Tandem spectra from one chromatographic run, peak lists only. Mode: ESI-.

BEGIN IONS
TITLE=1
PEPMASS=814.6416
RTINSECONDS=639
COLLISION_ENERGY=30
814.6437 100
END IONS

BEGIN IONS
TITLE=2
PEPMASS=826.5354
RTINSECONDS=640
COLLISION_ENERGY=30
112.9854 100
279.2304 67
766.5507 63
END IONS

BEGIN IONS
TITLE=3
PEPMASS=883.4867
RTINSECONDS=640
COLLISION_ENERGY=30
518.0367 10
815.4985 100
END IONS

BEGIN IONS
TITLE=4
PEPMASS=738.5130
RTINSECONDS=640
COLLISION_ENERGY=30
279.2329 100
738.5094 37
END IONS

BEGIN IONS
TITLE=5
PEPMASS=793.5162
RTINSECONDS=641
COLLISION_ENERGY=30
793.5167 100
END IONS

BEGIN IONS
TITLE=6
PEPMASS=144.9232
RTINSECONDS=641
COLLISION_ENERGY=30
100.9337 100
END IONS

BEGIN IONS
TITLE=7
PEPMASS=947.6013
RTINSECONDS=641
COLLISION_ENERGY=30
100.9325 88
130.9428 100
562.8248 24
END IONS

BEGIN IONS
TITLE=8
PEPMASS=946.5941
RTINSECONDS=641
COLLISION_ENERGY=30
100.9320 76
130.9445 100
END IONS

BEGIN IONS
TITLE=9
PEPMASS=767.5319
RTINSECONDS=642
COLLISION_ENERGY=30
255.2382 29
344.0617 13
383.0617 12
767.5377 100
END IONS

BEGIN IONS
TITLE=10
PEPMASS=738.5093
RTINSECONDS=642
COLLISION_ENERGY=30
279.2326 100
738.5123 39
END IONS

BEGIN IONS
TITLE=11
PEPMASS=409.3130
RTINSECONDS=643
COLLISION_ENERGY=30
409.3135 100
END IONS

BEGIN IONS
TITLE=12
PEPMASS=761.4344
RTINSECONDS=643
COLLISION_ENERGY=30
279.2298 82
360.3844 21
415.2273 78
693.4482 100
END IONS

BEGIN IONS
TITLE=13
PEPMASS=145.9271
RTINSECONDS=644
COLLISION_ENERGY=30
100.9264 100
END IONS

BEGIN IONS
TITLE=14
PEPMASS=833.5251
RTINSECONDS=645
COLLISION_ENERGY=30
241.0083 12
833.5213 100
END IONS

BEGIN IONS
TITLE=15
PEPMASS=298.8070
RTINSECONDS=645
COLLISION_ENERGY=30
126.9048 100
END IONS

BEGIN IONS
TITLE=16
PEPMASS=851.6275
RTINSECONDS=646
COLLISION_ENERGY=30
815.6462 100
851.6236 28
END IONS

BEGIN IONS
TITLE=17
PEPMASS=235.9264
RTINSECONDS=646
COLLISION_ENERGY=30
101.9415 100
END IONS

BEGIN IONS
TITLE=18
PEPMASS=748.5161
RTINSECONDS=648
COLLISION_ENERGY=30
712.5429 100
END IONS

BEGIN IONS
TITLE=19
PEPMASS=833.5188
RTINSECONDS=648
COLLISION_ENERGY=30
833.5215 100
END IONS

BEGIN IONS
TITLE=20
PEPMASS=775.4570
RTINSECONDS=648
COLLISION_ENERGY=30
277.2172 85
279.2334 67
415.2285 52
707.4667 100
END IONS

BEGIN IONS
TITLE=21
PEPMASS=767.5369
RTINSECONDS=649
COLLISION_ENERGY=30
113.0235 6
255.2360 15
767.5314 100
END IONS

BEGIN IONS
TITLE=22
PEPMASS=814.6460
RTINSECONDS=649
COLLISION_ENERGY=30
410.3629 100
729.9500 23
814.6400 71
END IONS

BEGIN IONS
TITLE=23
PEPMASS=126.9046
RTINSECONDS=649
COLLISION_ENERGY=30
126.9039 100
END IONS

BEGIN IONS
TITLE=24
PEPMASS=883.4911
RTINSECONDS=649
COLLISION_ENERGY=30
815.5029 100
END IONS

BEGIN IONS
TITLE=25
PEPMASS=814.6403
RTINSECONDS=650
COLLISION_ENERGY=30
410.3620 100
814.6382 61
END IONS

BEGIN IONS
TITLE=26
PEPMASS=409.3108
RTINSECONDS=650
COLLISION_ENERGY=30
335.2376 10
409.3114 100
END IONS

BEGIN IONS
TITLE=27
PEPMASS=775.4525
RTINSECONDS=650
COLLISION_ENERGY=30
277.2151 100
279.2336 43
707.4660 93
END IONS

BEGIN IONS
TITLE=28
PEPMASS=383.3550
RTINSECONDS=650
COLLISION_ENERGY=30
337.3470 100
END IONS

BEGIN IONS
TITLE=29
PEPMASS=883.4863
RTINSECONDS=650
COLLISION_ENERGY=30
730.4839 7
815.5016 100
END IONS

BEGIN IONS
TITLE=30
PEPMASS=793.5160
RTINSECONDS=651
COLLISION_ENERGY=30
793.5165 100
END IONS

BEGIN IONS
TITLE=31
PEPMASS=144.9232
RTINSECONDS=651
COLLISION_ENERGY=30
100.9332 100
END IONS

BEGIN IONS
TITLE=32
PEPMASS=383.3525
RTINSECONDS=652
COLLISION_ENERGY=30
337.3480 100
END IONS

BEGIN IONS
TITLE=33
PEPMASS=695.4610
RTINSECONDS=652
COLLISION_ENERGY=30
281.2414 100
END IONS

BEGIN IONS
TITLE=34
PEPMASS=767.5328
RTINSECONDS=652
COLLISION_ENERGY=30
279.2349 25
767.5330 100
END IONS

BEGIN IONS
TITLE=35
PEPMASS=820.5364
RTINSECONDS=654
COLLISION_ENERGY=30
802.2975 11
820.5289 100
END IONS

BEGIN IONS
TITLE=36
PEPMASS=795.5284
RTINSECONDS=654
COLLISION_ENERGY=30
258.8691 9
795.5210 100
END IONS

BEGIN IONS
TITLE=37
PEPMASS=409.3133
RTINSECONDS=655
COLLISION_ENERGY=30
335.2339 8
386.7205 4
409.3120 100
END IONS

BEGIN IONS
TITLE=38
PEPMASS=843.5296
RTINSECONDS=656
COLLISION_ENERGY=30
277.2191 22
843.5340 100
END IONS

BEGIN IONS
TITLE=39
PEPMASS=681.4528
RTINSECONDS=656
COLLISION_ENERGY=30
277.2191 100
445.2405 95
END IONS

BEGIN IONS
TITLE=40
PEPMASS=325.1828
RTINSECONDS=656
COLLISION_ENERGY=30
149.0970 26
183.0124 100
325.1854 47
END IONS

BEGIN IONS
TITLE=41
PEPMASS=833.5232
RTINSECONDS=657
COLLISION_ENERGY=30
833.5197 100
END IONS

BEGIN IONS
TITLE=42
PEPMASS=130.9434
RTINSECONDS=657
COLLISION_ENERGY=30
100.9323 100
END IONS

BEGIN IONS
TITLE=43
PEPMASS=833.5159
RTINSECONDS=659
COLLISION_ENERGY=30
255.2349 56
833.5092 100
END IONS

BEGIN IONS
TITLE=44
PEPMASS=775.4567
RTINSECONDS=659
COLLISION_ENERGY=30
154.0294 11
277.2182 88
279.2333 54
707.4711 100
END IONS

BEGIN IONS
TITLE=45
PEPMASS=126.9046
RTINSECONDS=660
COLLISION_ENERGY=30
126.9042 100
END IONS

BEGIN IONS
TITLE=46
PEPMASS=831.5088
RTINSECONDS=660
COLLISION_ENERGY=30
391.2314 17
831.5062 100
END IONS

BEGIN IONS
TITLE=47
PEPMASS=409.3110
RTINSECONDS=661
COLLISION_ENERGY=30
128.8123 3
409.3124 100
END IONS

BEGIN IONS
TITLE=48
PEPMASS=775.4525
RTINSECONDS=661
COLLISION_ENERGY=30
277.2179 100
279.2344 68
707.4671 54
END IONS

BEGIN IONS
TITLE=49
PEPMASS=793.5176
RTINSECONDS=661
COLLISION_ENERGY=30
790.2924 3
793.5158 100
END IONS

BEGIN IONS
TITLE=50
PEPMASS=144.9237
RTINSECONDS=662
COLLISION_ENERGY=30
100.9332 100
END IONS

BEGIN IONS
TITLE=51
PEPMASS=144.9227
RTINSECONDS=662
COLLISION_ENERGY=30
100.9332 100
END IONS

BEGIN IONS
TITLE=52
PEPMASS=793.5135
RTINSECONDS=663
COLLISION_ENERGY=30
793.5170 100
END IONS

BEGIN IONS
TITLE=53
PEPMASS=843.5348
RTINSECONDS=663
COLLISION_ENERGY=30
843.5338 100
END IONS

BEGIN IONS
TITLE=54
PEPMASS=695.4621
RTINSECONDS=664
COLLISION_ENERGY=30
279.2320 100
END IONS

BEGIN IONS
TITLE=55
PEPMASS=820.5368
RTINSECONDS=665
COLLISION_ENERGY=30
277.2166 100
END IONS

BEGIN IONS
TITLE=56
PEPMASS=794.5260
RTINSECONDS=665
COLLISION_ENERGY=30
794.5247 100
END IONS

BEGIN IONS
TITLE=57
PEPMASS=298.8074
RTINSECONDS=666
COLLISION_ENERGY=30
126.9046 100
END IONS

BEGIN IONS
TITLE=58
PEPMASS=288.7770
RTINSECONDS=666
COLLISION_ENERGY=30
126.9061 100
END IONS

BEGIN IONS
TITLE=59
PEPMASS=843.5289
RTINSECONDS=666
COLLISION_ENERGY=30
843.5301 100
END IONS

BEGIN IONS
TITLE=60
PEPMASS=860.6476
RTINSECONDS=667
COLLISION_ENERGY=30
814.6463 100
END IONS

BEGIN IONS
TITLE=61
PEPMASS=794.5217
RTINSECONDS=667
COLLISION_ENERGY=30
394.9180 10
794.5217 100
END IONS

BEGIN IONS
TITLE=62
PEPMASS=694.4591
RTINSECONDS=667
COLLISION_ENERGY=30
152.9948 64
277.2184 75
278.2210 95
279.2354 58
280.2350 100
642.9779 18
END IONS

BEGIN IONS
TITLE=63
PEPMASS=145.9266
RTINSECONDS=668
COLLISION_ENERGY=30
100.9252 100
END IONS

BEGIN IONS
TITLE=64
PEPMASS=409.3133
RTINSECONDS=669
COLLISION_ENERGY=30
409.3131 100
END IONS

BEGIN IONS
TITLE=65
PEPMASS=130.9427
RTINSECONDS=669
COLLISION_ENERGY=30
100.9334 100
END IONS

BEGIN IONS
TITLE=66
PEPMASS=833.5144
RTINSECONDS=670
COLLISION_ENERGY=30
833.5139 100
END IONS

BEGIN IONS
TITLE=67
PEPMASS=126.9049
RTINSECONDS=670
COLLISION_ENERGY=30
126.9054 100
END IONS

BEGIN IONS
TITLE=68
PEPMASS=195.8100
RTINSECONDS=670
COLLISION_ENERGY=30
160.8409 100
END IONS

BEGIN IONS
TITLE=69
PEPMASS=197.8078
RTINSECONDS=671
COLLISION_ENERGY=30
162.8396 100
END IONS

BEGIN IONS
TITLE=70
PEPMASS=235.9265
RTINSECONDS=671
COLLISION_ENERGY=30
114.2339 100
162.1859 92
END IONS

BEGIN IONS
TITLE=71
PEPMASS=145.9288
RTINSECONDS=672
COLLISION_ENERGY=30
100.9220 100
END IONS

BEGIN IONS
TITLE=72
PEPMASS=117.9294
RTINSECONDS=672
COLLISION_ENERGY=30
100.9240 100
END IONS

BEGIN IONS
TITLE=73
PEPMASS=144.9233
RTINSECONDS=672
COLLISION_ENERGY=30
100.9331 100
END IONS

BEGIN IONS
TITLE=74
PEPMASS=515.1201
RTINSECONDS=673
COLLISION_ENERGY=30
179.0362 100
END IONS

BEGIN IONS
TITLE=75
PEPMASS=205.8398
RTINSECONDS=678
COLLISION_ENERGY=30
125.8725 100
END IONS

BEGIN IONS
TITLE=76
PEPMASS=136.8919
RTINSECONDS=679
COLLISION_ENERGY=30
128.8807 100
END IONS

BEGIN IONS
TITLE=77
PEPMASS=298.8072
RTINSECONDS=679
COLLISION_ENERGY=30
126.9047 100
END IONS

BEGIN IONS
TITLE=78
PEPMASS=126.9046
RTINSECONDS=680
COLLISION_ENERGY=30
126.9050 100
END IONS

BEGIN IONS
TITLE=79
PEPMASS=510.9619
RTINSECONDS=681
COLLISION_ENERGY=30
431.0062 100
END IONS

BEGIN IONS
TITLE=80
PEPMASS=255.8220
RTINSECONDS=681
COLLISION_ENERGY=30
201.8348 100
END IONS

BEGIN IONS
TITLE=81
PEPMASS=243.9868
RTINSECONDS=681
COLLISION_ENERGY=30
242.0192 100
END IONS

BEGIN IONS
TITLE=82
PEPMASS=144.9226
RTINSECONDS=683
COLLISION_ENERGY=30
100.9333 100
END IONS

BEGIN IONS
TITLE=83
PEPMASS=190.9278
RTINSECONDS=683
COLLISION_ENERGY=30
189.6691 100
END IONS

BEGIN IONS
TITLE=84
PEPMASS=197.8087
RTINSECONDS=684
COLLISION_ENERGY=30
162.8412 100
END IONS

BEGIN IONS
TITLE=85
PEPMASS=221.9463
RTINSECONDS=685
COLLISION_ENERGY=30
101.9401 100
168.8625 75
END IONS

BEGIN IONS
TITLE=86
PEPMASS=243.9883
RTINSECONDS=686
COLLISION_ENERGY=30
242.0224 100
END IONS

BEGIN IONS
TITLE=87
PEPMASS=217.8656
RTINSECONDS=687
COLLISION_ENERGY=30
127.8698 100
128.8758 91
END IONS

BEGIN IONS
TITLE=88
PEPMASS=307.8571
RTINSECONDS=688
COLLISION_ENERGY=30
129.8800 62
173.8707 100
END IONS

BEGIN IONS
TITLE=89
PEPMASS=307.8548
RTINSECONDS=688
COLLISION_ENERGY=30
129.8841 100
173.8730 99
END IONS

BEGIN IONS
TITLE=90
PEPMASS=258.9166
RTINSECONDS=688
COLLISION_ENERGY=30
102.9476 100
END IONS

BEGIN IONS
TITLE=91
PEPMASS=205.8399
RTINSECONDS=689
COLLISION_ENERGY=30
125.8727 100
160.8417 58
END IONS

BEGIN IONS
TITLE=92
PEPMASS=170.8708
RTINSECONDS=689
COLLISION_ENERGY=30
126.5190 100
END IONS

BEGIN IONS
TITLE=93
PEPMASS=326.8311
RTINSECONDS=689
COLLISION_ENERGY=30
136.9085 100
END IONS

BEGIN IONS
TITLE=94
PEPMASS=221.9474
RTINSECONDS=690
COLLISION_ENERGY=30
101.9415 100
END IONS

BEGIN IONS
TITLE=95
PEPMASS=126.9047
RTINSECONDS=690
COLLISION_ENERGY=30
126.9049 100
END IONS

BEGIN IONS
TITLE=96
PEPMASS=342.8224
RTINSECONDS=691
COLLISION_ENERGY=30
152.8965 100
208.8401 44
END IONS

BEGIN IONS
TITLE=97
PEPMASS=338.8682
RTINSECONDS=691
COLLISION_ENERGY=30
102.9492 100
END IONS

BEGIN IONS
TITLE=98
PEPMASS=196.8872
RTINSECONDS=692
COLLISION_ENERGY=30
152.8943 100
END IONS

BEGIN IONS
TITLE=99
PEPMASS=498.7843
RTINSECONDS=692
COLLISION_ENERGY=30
218.8665 100
END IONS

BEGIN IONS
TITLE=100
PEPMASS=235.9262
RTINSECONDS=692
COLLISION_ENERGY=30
101.9396 87
102.9478 100
168.0944 21
END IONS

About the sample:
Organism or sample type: Ipomoea batatas
Instrument: Shimadzu LCMS-9030
Study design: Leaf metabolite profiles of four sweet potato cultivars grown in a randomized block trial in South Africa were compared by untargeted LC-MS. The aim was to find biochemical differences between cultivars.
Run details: method: reversed-phase C18, negative mode, Shimadzu LCMS-9030 qTOF; material: leaves; strain: Atacama; extract: 80% methanol; number: 2
Project: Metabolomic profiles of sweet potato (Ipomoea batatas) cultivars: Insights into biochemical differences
